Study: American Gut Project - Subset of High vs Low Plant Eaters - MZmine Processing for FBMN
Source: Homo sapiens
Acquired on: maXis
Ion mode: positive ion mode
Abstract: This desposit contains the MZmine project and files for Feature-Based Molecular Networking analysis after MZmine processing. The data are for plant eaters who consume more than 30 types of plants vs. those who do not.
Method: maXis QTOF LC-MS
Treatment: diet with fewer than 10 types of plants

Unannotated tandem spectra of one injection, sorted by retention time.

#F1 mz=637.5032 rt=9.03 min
strong (>30%): 637.503
medium (5-30%): 264.269 357.278 618.622
weak (<5%): 81.057 131.086 147.115 149.132 194.200 195.140 227.200 228.180 236.231 245.212 250.251 252.267 265.267 268.310 276.056 279.297 283.264 309.198 309.278 310.273 310.315 311.292 356.285 358.290 437.317 490.373 588.607 600.611 601.615 618.483 618.689 619.627

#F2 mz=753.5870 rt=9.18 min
strong (>30%): 753.586
weak (<5%): 255.232 751.474

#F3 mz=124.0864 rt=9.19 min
strong (>30%): 124.086
medium (5-30%): 83.061

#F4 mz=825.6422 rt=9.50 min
strong (>30%): 825.645
weak (<5%): 283.263 284.267 821.700

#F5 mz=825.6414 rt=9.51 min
strong (>30%): 825.644
weak (<5%): 283.262 284.265 821.683 822.685

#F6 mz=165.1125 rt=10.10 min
strong (>30%): 165.111
medium (5-30%): 83.060 124.088 125.080 126.089 148.083

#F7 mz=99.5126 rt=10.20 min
strong (>30%): 97.010
medium (5-30%): 88.005 89.113 98.008
weak (<5%): 90.101

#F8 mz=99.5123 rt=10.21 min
strong (>30%): 97.010
medium (5-30%): 88.008 88.022 96.009 98.005

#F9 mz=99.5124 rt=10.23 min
strong (>30%): 97.010
medium (5-30%): 84.000 87.004 88.006 89.004 93.959 96.009 98.007

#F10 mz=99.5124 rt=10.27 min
strong (>30%): 87.005 96.009 97.010
medium (5-30%): 74.935 87.030 88.007 88.029 90.946 95.058 98.006
weak (<5%): 96.049

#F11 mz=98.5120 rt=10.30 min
strong (>30%): 96.012
medium (5-30%): 87.004 88.953 90.994 96.055 96.113

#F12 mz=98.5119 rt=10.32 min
strong (>30%): 87.005 95.012 96.010
medium (5-30%): 86.008
weak (<5%): 87.046

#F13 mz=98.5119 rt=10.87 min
strong (>30%): 87.004 90.949 96.009
medium (5-30%): 86.006 97.010
weak (<5%): 93.943

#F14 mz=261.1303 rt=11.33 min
strong (>30%): 261.128
medium (5-30%): 124.090 158.910 186.937 188.953 215.100 219.860 257.204 259.225

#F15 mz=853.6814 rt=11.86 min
strong (>30%): 853.674
weak (<5%): 117.092 245.939 283.267 284.267 311.293 312.297 569.400 808.002 849.734 850.729 851.566

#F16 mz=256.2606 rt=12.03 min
strong (>30%): 256.263
medium (5-30%): 83.053 88.077 102.088 129.042 212.231 213.238

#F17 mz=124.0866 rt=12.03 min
strong (>30%): 124.085
medium (5-30%): 83.059 99.272

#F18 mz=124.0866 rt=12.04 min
strong (>30%): 124.087
medium (5-30%): 123.091 123.582
weak (<5%): 123.950

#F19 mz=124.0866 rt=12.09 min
strong (>30%): 124.087
medium (5-30%): 86.099
weak (<5%): 102.971

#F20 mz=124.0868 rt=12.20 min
strong (>30%): 124.087
medium (5-30%): 81.170

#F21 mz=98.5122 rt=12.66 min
strong (>30%): 87.004 96.010 97.009
medium (5-30%): 86.004 90.945

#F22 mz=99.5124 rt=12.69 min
strong (>30%): 96.009 97.010
medium (5-30%): 87.005 88.004 89.003 93.957 98.009
weak (<5%): 76.933
